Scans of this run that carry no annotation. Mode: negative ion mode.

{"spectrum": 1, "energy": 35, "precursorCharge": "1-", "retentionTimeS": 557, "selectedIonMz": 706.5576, "peakList": {"98.9126": 13, "104.1444": 13, "112.9857": 100, "149.0419": 13, "331.7482": 12, "364.2783": 13, "400.3452": 17, "442.3658": 12, "461.7148": 14, "572.6905": 13, "660.5976": 16, "668.6121": 24, "694.1304": 14}}

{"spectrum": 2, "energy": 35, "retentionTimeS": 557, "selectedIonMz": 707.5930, "peakList": {"96.4531": 7, "100.5001": 8, "106.3542": 8, "108.2318": 7, "109.7049": 8, "112.9856": 28, "118.2171": 8, "120.3077": 7, "165.5557": 8, "169.3811": 9, "173.4029": 100, "173.4122": 24, "278.5514": 7, "307.4553": 7, "462.7242": 8, "593.3971": 9}}

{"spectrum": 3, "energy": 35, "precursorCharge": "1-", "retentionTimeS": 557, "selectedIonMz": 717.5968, "peakList": {"100.0113": 50, "118.0863": 52, "270.1375": 53, "272.2094": 48, "627.5239": 67, "661.2444": 57, "681.6206": 100, "717.5903": 68}}

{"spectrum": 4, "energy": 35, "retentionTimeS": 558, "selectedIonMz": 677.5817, "peakList": {"113.0461": 77, "373.8352": 100, "543.4511": 96, "552.2348": 90}}

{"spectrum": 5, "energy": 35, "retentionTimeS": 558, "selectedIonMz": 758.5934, "peakList": {"85.9875": 14, "91.1007": 15, "97.0539": 18, "102.9562": 71, "112.9849": 100, "266.1711": 35, "326.2877": 31, "538.3018": 32}}

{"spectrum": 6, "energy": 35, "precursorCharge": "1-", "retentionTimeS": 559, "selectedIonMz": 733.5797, "peakList": {"104.8590": 10, "112.9850": 18, "178.1732": 14, "182.1200": 14, "226.7901": 14, "434.2237": 15, "457.7370": 18, "494.4637": 15, "520.6199": 16, "523.9484": 18, "542.0245": 15, "570.2700": 17, "576.2917": 17, "597.3827": 20, "627.5185": 100, "687.4294": 39, "687.5763": 83}}

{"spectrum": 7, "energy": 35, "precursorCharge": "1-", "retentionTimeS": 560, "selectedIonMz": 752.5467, "peakList": {"100.9328": 71, "104.8742": 15, "112.9849": 25, "115.9201": 38, "139.0058": 33, "146.1354": 21, "158.9744": 90, "199.1749": 21, "228.8209": 21, "246.9615": 23, "268.9689": 30, "327.7068": 24, "369.8689": 24, "409.8292": 28, "542.4252": 30, "665.2064": 24, "706.4974": 100, "706.6313": 44}}

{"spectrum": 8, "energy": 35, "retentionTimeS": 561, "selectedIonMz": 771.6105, "peakList": {"115.1441": 3, "142.0688": 3, "301.3362": 3, "336.7214": 3, "387.2852": 5, "389.4610": 4, "440.4572": 4, "556.0624": 4, "611.7892": 4, "653.5862": 9, "707.4968": 5, "725.6062": 100, "740.7966": 4, "760.7721": 4, "771.6108": 23}}

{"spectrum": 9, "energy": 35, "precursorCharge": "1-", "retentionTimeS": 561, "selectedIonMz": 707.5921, "peakList": {"112.9853": 100, "162.0935": 53, "179.1002": 53, "248.1797": 68, "316.0817": 54, "496.4906": 55, "640.0828": 53, "690.8364": 61}}

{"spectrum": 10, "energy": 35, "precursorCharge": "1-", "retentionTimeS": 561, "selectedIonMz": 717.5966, "peakList": {"83.9714": 26, "137.8906": 28, "144.9155": 29, "215.9954": 27, "238.8900": 33, "383.0851": 30, "385.3247": 29, "538.8202": 26, "546.2044": 31, "627.5206": 33, "681.6252": 100, "717.6023": 86}}

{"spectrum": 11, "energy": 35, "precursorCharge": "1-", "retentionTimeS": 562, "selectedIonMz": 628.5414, "peakList": {"83.8228": 12, "88.6712": 12, "93.8414": 12, "108.2132": 12, "117.5853": 11, "122.3650": 11, "135.4240": 11, "140.3656": 12, "145.5885": 13, "153.3360": 14, "173.4024": 100, "173.4117": 42, "191.0732": 12, "237.3545": 12, "245.4451": 14, "259.6544": 11, "288.8110": 12}}

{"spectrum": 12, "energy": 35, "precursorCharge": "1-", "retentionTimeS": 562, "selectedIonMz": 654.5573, "peakList": {"106.9574": 81, "126.0781": 89, "141.8661": 85, "173.9136": 87, "474.0507": 91, "481.3375": 97, "485.0780": 83, "540.9185": 100}}

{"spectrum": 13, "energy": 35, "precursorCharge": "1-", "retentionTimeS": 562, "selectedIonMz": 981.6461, "peakList": {"102.1423": 65, "104.9056": 48, "112.9850": 89, "162.0274": 84, "175.0775": 80, "178.2193": 81, "261.1870": 99, "306.0262": 86, "319.0242": 98, "405.3453": 97, "549.1677": 100, "738.1940": 91, "779.6294": 99}}

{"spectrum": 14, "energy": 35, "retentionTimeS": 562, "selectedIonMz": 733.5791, "peakList": {"106.9863": 10, "112.9849": 27, "120.0775": 9, "126.1059": 12, "165.9859": 14, "168.8567": 15, "204.0703": 13, "278.7965": 15, "293.6889": 15, "322.7852": 14, "413.8959": 15, "469.0849": 17, "499.2567": 15, "555.3342": 18, "597.3806": 23, "627.5175": 100, "687.4332": 46, "687.5747": 69}}

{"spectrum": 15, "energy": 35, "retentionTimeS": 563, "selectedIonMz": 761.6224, "peakList": {"121.8304": 44, "152.9607": 64, "153.9542": 43, "178.0262": 62, "211.0450": 51, "271.3408": 58, "551.0681": 65, "583.2938": 88, "593.9440": 64, "625.5026": 100, "725.6484": 96}}

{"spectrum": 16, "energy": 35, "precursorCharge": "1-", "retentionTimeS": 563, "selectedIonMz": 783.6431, "peakList": {"105.1248": 5, "118.0507": 5, "122.0471": 5, "123.0949": 6, "130.0502": 8, "238.7280": 7, "272.1228": 8, "374.2886": 24, "407.6649": 8, "430.9860": 8, "698.6271": 100, "737.6049": 11}}

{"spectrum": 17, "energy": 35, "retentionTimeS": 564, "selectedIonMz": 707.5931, "peakList": {"84.9990": 100, "92.0501": 92, "97.0961": 76, "181.1947": 86, "185.1018": 91, "190.0269": 94, "437.6943": 96, "484.0817": 90, "525.2368": 94, "700.0468": 97}}

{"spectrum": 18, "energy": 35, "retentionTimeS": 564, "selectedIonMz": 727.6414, "peakList": {"112.9857": 35, "415.8386": 22, "630.9122": 20, "678.8774": 22, "681.6241": 100}}

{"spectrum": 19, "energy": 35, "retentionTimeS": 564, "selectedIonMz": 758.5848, "peakList": {"109.0771": 36, "120.8521": 32, "139.9202": 35, "183.8320": 41, "230.1273": 46, "261.7816": 52, "289.2773": 50, "319.3261": 61, "712.4545": 100, "740.3750": 54}}

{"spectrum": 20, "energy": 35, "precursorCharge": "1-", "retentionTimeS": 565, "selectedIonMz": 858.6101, "peakList": {"100.9329": 77, "115.9200": 32, "138.9204": 6, "139.0065": 6, "158.9745": 100, "259.9006": 8, "261.0009": 7, "323.7423": 7, "402.8983": 7, "479.0498": 9, "488.8686": 8, "510.4775": 9, "543.2932": 7, "632.5974": 15, "776.5485": 15, "794.5554": 44, "812.6587": 88, "838.5709": 8}}

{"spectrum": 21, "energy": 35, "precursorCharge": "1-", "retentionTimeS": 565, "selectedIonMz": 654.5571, "peakList": {"245.7207": 85, "388.7670": 100, "398.0507": 91, "543.3544": 90}}

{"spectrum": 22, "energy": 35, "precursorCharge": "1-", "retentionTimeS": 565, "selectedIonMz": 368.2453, "peakList": {"183.0505": 32, "224.0762": 81, "263.9763": 29, "296.0374": 28, "296.0963": 85, "324.0919": 100}}

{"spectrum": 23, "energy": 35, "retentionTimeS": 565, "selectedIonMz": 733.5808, "peakList": {"100.8826": 7, "104.8794": 8, "112.9846": 11, "139.0961": 11, "231.9426": 11, "253.9059": 13, "293.8257": 15, "325.2180": 11, "597.3865": 17, "627.5194": 53, "687.4350": 29, "687.5746": 100}}

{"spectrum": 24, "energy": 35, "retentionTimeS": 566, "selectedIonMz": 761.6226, "peakList": {"91.1005": 49, "110.1459": 49, "112.9849": 78, "127.9245": 56, "131.9391": 62, "134.0599": 61, "157.8808": 68, "216.2287": 80, "291.0901": 78, "297.1976": 76, "315.7404": 78, "380.0920": 100, "505.2471": 87, "601.8317": 76, "624.5966": 91, "625.5025": 89, "728.5627": 81, "750.0498": 86}}

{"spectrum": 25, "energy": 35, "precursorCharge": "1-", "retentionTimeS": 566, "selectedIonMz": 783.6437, "peakList": {"143.0926": 8, "168.0060": 8, "173.8604": 8, "197.9810": 8, "211.0636": 9, "213.1997": 8, "270.8761": 9, "290.1619": 9, "338.0981": 10, "374.2887": 14, "633.9698": 10, "698.6271": 100, "768.2407": 10}}

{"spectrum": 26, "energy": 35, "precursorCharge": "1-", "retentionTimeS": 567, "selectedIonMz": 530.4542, "peakList": {"84.0084": 3, "108.8661": 2, "144.0903": 2, "145.9242": 2, "146.1046": 2, "233.1813": 2, "256.0370": 2, "272.9158": 2, "276.1681": 2, "413.2378": 2, "530.4542": 100}}

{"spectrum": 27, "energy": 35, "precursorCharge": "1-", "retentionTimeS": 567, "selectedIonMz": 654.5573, "peakList": {"84.2003": 7, "104.8418": 7, "119.3417": 7, "151.1631": 8, "171.8232": 8, "173.4057": 100, "236.5652": 8, "311.9032": 7}}

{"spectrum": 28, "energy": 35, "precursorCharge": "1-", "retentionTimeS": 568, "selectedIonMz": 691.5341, "peakList": {"80.1037": 2, "93.0742": 2, "104.8609": 3, "155.9413": 2, "306.0575": 3, "392.2337": 3, "452.7753": 2, "562.6811": 2, "627.5181": 3, "628.5205": 72, "646.5306": 100, "646.5967": 3}}

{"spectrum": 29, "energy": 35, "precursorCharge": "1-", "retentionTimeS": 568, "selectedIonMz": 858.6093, "peakList": {"100.9329": 69, "115.9199": 36, "148.1390": 17, "158.9746": 58, "177.1735": 15, "421.0623": 20, "611.1806": 19, "661.2184": 22, "776.5499": 52, "794.5574": 100, "812.6543": 30}}

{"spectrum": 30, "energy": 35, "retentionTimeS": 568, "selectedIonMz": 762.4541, "peakList": {"109.9947": 50, "127.0676": 56, "194.0622": 75, "561.7803": 100, "594.3837": 94, "701.4818": 76, "726.4692": 83}}

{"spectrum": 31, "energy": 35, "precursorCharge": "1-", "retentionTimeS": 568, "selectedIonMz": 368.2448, "peakList": {"144.1232": 32, "224.0758": 89, "288.8983": 32, "296.0962": 39, "324.0916": 100, "346.2131": 39}}

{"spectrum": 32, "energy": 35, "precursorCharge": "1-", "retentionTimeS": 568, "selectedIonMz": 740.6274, "peakList": {"94.0754": 8, "112.1408": 7, "119.9217": 7, "126.8961": 8, "178.8552": 12, "304.8364": 12, "521.3220": 12, "597.9492": 16, "668.6049": 16, "694.6318": 58, "715.3687": 13, "740.6243": 100}}

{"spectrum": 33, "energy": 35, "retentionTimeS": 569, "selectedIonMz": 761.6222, "peakList": {"95.9940": 31, "103.0460": 36, "105.0661": 36, "112.9847": 54, "151.8830": 44, "177.8786": 53, "284.7578": 57, "325.3442": 54, "443.9279": 59, "566.7100": 69, "583.9579": 73, "623.9417": 61, "625.5001": 100}}

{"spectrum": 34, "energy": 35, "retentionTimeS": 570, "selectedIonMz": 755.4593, "peakList": {"94.1044": 5, "98.0330": 7, "100.9329": 7, "194.1389": 11, "202.1236": 9, "208.7654": 8, "230.1847": 13, "296.7786": 12, "354.3460": 11, "377.1791": 11, "481.5878": 11, "577.3575": 100, "619.4029": 28, "676.9153": 12, "709.4532": 85}}

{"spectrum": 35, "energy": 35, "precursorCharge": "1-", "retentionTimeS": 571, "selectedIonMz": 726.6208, "peakList": {"112.9856": 45, "122.9647": 12, "297.8417": 10, "337.3471": 16, "450.0379": 11, "680.6213": 100}}

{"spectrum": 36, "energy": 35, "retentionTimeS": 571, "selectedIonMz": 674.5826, "peakList": {"80.9690": 32, "98.0520": 22, "172.1539": 24, "238.9712": 27, "238.9899": 27, "305.3584": 22, "512.5567": 27, "596.7110": 31, "674.5812": 100}}

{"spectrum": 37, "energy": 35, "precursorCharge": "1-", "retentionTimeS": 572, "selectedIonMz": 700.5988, "peakList": {"104.9095": 27, "110.8802": 19, "142.8271": 17, "164.9564": 19, "251.2273": 18, "266.1159": 21, "284.7352": 20, "355.1025": 22, "522.3430": 30, "558.0300": 21, "654.4429": 25, "654.6012": 45, "700.6036": 100}}

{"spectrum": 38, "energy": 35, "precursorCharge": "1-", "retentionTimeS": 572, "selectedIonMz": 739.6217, "peakList": {"100.8544": 2, "112.0147": 2, "140.0557": 3, "150.9475": 3, "218.1228": 4, "336.3473": 4, "399.4842": 4, "453.0146": 4, "476.4853": 4, "582.0249": 4, "613.6790": 4, "667.6007": 11, "686.6854": 4, "721.6129": 4, "739.6213": 100}}

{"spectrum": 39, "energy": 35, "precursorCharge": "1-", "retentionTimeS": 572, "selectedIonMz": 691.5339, "peakList": {"104.9721": 2, "119.0405": 3, "152.0581": 2, "609.6835": 2, "628.5192": 78, "646.5297": 100, "646.6147": 4}}

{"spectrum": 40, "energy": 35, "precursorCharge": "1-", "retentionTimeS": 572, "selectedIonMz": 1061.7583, "peakList": {"104.9019": 6, "106.0465": 7, "134.8778": 7, "255.2680": 9, "269.2470": 39, "283.2629": 11, "285.1511": 10, "297.2777": 34, "306.3262": 10, "332.1887": 10, "397.1944": 9, "405.2419": 12, "405.7289": 11, "527.5305": 9, "769.1987": 12, "827.4979": 10, "1015.8247": 12, "1061.7584": 100}}

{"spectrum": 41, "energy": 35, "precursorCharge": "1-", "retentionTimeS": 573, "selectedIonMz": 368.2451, "peakList": {"79.9945": 21, "82.9830": 21, "85.0606": 20, "104.9673": 23, "221.2619": 22, "224.0757": 70, "296.0970": 45, "324.0914": 100}}

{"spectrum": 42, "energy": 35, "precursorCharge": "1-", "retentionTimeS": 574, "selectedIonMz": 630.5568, "peakList": {"95.9079": 75, "189.0249": 81, "242.9409": 94, "379.0429": 72, "379.2758": 83, "382.8314": 83, "533.6336": 87, "544.0282": 87, "630.5563": 100}}

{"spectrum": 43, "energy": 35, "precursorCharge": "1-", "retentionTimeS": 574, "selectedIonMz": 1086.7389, "peakList": {"108.0847": 14, "112.9447": 13, "125.1274": 14, "133.8696": 15, "141.0054": 15, "181.1461": 19, "226.1754": 20, "338.7401": 22, "361.6986": 25, "405.2783": 25, "453.3050": 23, "472.6744": 25, "908.6442": 100, "972.7198": 29}}

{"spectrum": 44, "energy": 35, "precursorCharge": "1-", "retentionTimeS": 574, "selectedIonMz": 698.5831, "peakList": {"94.0384": 37, "94.8801": 32, "110.9880": 29, "240.3044": 31, "241.2948": 38, "263.0104": 37, "619.7022": 40, "652.7353": 35, "662.6084": 48, "698.5877": 100}}

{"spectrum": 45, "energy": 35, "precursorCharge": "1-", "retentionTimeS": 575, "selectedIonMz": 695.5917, "peakList": {"87.0972": 77, "192.2409": 75, "263.8400": 81, "266.7816": 85, "287.0844": 81, "649.5976": 95, "675.3177": 100}}

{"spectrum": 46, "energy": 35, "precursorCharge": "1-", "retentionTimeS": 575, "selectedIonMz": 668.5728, "peakList": {"94.9332": 40, "194.2374": 37, "271.0438": 36, "290.2409": 41, "390.4424": 44, "476.8099": 51, "544.4579": 35, "624.5927": 100, "648.6199": 41}}

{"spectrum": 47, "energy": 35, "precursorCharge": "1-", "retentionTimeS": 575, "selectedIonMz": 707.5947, "peakList": {"111.1052": 8, "203.1158": 7, "302.6685": 8, "426.2113": 8, "495.4485": 9, "615.1506": 8, "661.5802": 10, "669.6255": 100, "671.6309": 12, "707.5994": 76}}

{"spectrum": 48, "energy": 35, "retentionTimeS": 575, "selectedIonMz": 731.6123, "peakList": {"105.9084": 7, "211.8288": 8, "236.1769": 10, "439.3336": 8, "462.2880": 39, "463.2902": 78, "552.3364": 23, "553.3397": 58, "586.1234": 9, "594.3873": 11, "595.3885": 67, "685.4371": 100}}

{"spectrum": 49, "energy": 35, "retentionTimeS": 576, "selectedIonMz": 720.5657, "peakList": {"101.9805": 18, "118.9352": 20, "229.8353": 20, "584.6883": 20, "584.7955": 23, "626.6408": 21, "628.5258": 39, "656.4760": 21, "656.5538": 24, "673.9029": 21, "674.5618": 100, "682.6306": 25, "684.4415": 23, "703.5040": 27}}

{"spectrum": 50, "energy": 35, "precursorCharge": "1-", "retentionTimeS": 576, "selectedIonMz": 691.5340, "peakList": {"158.0454": 2, "231.8112": 2, "392.2360": 2, "628.5200": 81, "646.5308": 100}}

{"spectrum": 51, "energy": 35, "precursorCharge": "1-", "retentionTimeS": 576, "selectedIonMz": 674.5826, "peakList": {"126.0583": 49, "152.0468": 53, "221.8633": 53, "527.4575": 56, "674.5749": 100}}

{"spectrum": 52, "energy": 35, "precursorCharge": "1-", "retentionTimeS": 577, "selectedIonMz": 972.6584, "peakList": {"154.0979": 10, "201.0598": 12, "279.3118": 13, "608.5532": 14, "650.4850": 13, "777.5517": 34, "794.5611": 28, "795.5600": 100, "796.8940": 18, "909.6497": 18}}

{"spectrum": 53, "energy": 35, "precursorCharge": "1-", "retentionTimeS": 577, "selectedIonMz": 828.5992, "peakList": {"100.9329": 79, "108.0507": 14, "115.9199": 41, "124.1554": 15, "124.9577": 15, "145.0672": 15, "158.9745": 100, "214.2579": 21, "321.8550": 23, "382.1698": 25}}

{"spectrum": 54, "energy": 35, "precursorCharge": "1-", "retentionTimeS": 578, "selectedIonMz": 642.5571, "peakList": {"104.8468": 17, "178.0484": 16, "185.8803": 18, "372.6671": 18, "406.1339": 21, "463.2727": 28, "464.2727": 48, "506.3208": 71, "596.3701": 100, "601.0163": 17}}

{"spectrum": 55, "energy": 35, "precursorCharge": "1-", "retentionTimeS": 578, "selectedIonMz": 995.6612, "peakList": {"107.0383": 31, "112.9849": 93, "122.9266": 27, "134.1662": 25, "180.9730": 43, "183.1622": 31, "648.3537": 41, "729.1696": 42, "799.6666": 100, "845.4586": 38, "921.9122": 40}}

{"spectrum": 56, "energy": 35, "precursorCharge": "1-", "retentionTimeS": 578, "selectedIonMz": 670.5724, "peakList": {"81.9986": 71, "105.8618": 78, "181.1744": 95, "204.9459": 99, "278.3202": 85, "283.8036": 80, "338.3704": 87, "371.8900": 84, "455.1478": 100, "510.6122": 73, "566.4864": 85}}

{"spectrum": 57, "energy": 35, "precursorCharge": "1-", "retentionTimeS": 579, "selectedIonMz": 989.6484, "peakList": {"114.9337": 17, "146.9601": 34, "174.0550": 20, "174.9549": 53, "181.1861": 23, "187.2101": 22, "229.7433": 22, "240.7762": 27, "255.1357": 22, "369.2708": 30, "433.3869": 31, "440.0459": 28, "505.1251": 27, "625.6974": 25, "644.4695": 26, "819.5816": 31, "878.9998": 26, "943.7864": 100}}

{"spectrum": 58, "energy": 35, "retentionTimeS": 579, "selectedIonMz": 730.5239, "peakList": {"186.8038": 4, "257.1551": 6, "261.1323": 18, "269.1799": 4, "375.2394": 6, "447.2786": 5, "462.2878": 71, "470.4011": 4, "480.2971": 4, "489.3270": 5, "496.5651": 5, "543.3876": 11, "552.3387": 58, "554.3185": 5, "558.4126": 100, "594.3853": 43, "684.4360": 74, "730.5297": 62}}

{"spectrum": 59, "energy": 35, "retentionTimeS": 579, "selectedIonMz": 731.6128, "peakList": {"113.0020": 7, "144.9857": 6, "251.0777": 8, "261.1316": 16, "262.1343": 11, "283.6982": 7, "376.2430": 10, "462.2879": 35, "463.2902": 62, "486.5501": 8, "500.7819": 7, "515.4090": 7, "553.3401": 79, "558.4128": 20, "559.4165": 100, "595.3878": 47, "685.4380": 80, "715.6576": 7}}

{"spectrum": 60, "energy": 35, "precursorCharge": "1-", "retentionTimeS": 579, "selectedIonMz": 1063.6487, "peakList": {"104.9321": 57, "112.9849": 85, "114.8635": 50, "128.8483": 70, "130.9061": 65, "134.8766": 60, "162.8725": 76, "234.8640": 78, "333.1774": 88, "389.3251": 97, "415.4747": 91, "497.4343": 93, "569.6655": 90, "859.4215": 100, "991.2089": 94, "1044.7957": 89}}

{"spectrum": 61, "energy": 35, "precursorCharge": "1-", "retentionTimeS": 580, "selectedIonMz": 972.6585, "peakList": {"133.8514": 7, "149.8867": 9, "150.9482": 9, "159.1065": 11, "160.9378": 8, "161.9709": 8, "161.9801": 8, "212.0430": 10, "572.9346": 15, "578.4719": 13, "714.3530": 11, "777.5496": 50, "794.5600": 20, "795.5606": 100, "870.6754": 11, "909.6422": 23, "945.2350": 12, "969.9689": 12}}

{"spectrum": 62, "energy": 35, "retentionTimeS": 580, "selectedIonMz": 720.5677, "peakList": {"146.1568": 25, "188.8242": 28, "195.0888": 28, "314.7042": 30, "351.3924": 27, "365.3925": 30, "391.9178": 27, "475.0203": 32, "623.6108": 33, "674.5657": 100}}

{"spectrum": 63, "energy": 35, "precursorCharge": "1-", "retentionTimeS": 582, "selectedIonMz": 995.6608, "peakList": {"103.1280": 34, "104.9084": 53, "112.9848": 100, "338.0848": 62, "376.9534": 66, "428.3410": 84, "594.6045": 67, "799.6622": 85, "971.7754": 68}}

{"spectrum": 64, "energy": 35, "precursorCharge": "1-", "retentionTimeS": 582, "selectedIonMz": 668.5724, "peakList": {"90.9894": 77, "347.8243": 89, "379.3875": 100, "613.8683": 89, "665.6000": 84}}

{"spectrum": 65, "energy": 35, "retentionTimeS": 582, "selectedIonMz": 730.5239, "peakList": {"100.9337": 6, "217.8979": 7, "223.2205": 6, "226.2573": 6, "254.1888": 5, "261.1317": 13, "279.2428": 6, "375.2388": 12, "447.2784": 10, "462.2878": 100, "480.2972": 11, "539.4929": 6, "552.3382": 76, "554.3177": 7, "558.4126": 61, "594.3856": 67, "684.4357": 81, "712.4777": 7}}

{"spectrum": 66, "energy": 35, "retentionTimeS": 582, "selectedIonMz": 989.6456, "peakList": {"98.1364": 14, "101.8628": 18, "133.8421": 21, "248.7314": 28, "359.3192": 29, "896.3514": 32, "943.6892": 30, "943.7877": 100}}

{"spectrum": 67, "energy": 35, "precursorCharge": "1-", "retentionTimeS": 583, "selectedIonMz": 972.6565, "peakList": {"103.9725": 8, "107.9908": 9, "127.9308": 9, "128.0957": 9, "168.9991": 11, "189.1111": 12, "285.2795": 13, "311.2528": 12, "414.1857": 15, "504.5952": 13, "777.5500": 38, "794.5596": 22, "795.5602": 100, "796.1923": 14, "909.6442": 34}}

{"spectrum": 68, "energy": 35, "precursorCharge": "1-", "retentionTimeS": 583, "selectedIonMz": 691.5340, "peakList": {"181.0221": 2, "306.1481": 2, "389.0644": 2, "610.5102": 3, "627.5176": 4, "628.5204": 76, "646.5312": 100, "646.6075": 5}}

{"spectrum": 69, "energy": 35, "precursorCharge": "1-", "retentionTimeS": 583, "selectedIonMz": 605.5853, "peakList": {"100.9329": 8, "128.8669": 3, "147.1871": 3, "158.9744": 9, "160.0680": 4, "164.1813": 3, "170.1698": 3, "199.1691": 24, "201.2254": 3, "227.2003": 55, "255.2307": 6, "283.2639": 4, "290.2652": 4, "531.3118": 3, "558.4084": 21, "605.5855": 100}}

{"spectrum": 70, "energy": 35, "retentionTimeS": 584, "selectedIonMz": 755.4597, "peakList": {"106.9436": 8, "135.0811": 8, "142.9148": 9, "192.2132": 11, "229.8858": 10, "241.7649": 10, "267.2482": 10, "285.8629": 11, "303.2441": 11, "321.2619": 11, "351.2508": 10, "373.3263": 10, "477.5359": 13, "490.3325": 13, "502.3151": 12, "577.3571": 79, "619.4031": 44, "709.4547": 100}}

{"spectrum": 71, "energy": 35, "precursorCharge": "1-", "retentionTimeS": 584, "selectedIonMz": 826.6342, "peakList": {"88.0718": 21, "89.8868": 22, "91.0471": 18, "92.0540": 21, "94.9800": 20, "98.8547": 22, "112.9848": 100, "120.9533": 26, "166.1789": 41, "190.8135": 31, "198.1859": 33, "261.7374": 37, "302.3663": 38, "780.5384": 52}}

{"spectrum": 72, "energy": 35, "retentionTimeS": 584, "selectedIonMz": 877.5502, "peakList": {"100.9330": 5, "115.9197": 3, "158.9745": 4, "295.8671": 2, "609.5076": 8, "627.5181": 6, "699.5570": 100, "741.6039": 79, "773.6318": 3, "831.5649": 4, "831.6535": 66}}

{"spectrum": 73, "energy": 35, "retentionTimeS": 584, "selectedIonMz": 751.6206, "peakList": {"88.8879": 7, "112.9848": 34, "231.0027": 14, "280.0877": 12, "291.9885": 14, "353.8661": 14, "375.2921": 15, "400.1998": 17, "463.8535": 14, "687.4827": 19, "705.4954": 92, "713.6459": 100, "721.6276": 14, "751.6263": 20}}

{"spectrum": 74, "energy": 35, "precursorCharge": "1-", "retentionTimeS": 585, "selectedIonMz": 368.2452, "peakList": {"87.9768": 23, "89.0486": 25, "113.0120": 27, "119.8751": 29, "141.1600": 30, "167.8905": 27, "173.0556": 31, "212.9711": 24, "217.9445": 28, "224.0760": 85, "246.7954": 25, "268.0662": 31, "281.2036": 27, "296.0963": 83, "324.0912": 100}}

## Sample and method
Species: Homo sapiens
Acquired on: Obitrap ID-X Tribrid
This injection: method: HILIC, negative ESI, metabolomics; clinical group: deceased body donor; time: 219 days post-mortem; decomposition stage: Skeletonised; material: tibial bone
Dataset: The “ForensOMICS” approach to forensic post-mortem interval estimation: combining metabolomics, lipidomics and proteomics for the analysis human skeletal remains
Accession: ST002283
